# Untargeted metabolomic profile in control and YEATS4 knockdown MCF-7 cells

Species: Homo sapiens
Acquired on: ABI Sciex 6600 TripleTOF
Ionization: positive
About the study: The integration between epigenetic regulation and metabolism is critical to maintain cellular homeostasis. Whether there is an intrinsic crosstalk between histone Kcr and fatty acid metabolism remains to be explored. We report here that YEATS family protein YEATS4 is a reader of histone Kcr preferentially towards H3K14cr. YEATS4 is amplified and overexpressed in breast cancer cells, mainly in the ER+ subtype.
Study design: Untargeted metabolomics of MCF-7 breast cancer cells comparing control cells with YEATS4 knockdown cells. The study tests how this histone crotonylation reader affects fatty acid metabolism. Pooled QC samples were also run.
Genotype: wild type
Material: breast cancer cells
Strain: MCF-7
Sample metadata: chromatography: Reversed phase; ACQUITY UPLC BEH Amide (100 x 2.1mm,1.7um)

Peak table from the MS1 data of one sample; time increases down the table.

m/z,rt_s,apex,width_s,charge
646.332,380,1.2e3,5,-
325.124,381,1.0e4,4,-
358.140,381,4.3e3,3,1
144.986,381,2.7e3,21,-
326.112,381,2.6e3,3,-
707.253,381,2.5e3,3,-
534.163,381,2.3e3,6,1
262.061,381,2.1e3,16,-
715.238,381,2.1e3,3,-
464.143,381,1.8e3,4,-
469.099,381,1.6e3,5,-
305.135,381,1.6e3,28,-
346.176,381,1.5e3,4,-
645.421,381,1.3e3,3,-
416.241,381,6.4e3,4,-
610.291,381,3.2e3,3,-
129.069,381,2.9e3,22,-
485.292,381,1.9e3,3,-
255.107,381,1.8e3,21,-
375.235,381,1.6e3,7,-
162.118,382,9.5e3,24,-
324.127,382,3.5e3,5,-
103.958,382,3.4e3,21,-
373.225,382,2.5e3,5,-
284.173,382,2.4e3,5,-
109.079,382,1.6e3,23,-
276.177,383,1.1e4,4,1
355.025,383,7.3e3,3,-
288.130,383,3.7e3,11,-
132.069,383,2.7e3,11,-
131.965,383,2.1e3,19,-
62.930,383,2.0e3,18,-
201.023,383,1.7e3,4,-
299.183,383,1.4e3,10,-
321.136,383,1.4e3,3,-
304.072,383,1.2e3,6,-
323.157,383,1.2e3,3,-
417.288,383,1.2e4,3,1
459.187,383,6.0e3,3,1
474.192,383,4.4e3,3,-
